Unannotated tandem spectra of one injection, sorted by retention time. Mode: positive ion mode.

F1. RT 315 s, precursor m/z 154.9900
mz,intensity
90.0007,4
112.0179,13
113.0166,45
114.0164,18
114.0291,8
114.0661,41
114.0912,100
115.0946,6
133.0323,6

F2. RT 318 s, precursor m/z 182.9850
mz,intensity
114.9801,7
118.9672,29
120.0143,4
121.0149,14
122.0127,8
130.0204,11
132.9906,10
139.9878,20
141.9833,100
142.0260,15

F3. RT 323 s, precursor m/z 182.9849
mz,intensity
114.9802,7
118.9671,36
120.0149,18
121.0150,18
122.0130,6
130.0203,9
132.9903,6
139.9878,25
141.9833,100
142.0261,18

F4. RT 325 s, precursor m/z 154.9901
mz,intensity
112.0180,8
113.0165,26
114.0166,11
114.0295,11
114.0661,49
114.0912,100
115.0389,3
115.0944,6
133.0317,4

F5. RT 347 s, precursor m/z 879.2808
mz,intensity
116.0527,21
172.1152,31
309.0511,4
471.1042,100
472.1080,21

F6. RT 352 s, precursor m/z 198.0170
mz,intensity
114.9800,4
115.9640,61
132.9905,8
133.9743,9
156.9906,100
157.9936,4
158.1538,27
198.0170,5

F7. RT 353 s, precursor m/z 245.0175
mz,intensity
132.9902,11
136.9854,20
157.9859,11
160.0015,48
162.9069,36
162.9647,9
180.9751,20
199.0120,17
203.9911,100
245.0176,34

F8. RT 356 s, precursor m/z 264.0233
mz,intensity
90.9800,41
108.9908,9
114.9802,20
132.9907,21
133.9858,40
157.9860,12
175.0125,51
176.9916,38
199.0120,6
218.0184,100

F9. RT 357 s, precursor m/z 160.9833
mz,intensity
109.0152,8
111.0202,13
114.9800,53
115.9640,9
119.0248,10
132.9906,100
141.0364,37
156.0066,15
156.9907,53
157.9854,17

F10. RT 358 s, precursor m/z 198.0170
mz,intensity
114.9799,5
115.9640,64
132.9905,10
133.9746,12
156.9907,100
157.9952,4
158.1541,7
198.0171,4

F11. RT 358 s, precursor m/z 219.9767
mz,intensity
105.0334,100
139.9879,8
155.9331,3
178.9492,10
180.0654,13
219.9761,5

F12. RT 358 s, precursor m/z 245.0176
mz,intensity
114.9800,9
132.9906,13
136.9855,23
157.9861,9
160.0016,46
162.9068,10
180.9753,21
199.0123,16
203.9913,100
245.0177,32

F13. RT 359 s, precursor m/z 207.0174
mz,intensity
84.9598,11
115.9641,76
124.0868,11
133.9746,12
139.9876,12
156.9906,100
165.1134,8
166.0977,10
167.0125,9
207.0173,41

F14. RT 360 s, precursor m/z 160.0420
mz,intensity
108.0148,17
111.0201,25
112.9668,18
114.9799,48
119.0245,100
132.9905,99
141.0364,30
153.9934,19
154.9899,29
156.9908,47

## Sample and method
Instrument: Q Exactive
Study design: Rat plasma and urine were profiled by untargeted LC-MS/MS to study gut microbiome metabolites that are cleared by renal organic anion transporters. The runs include plasma and urine samples from rats, blanks, standard mixes, resuspension solvent and wash runs.
Run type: blank
Method: C18 RP-UHPLC, Q Exactive, positive mode
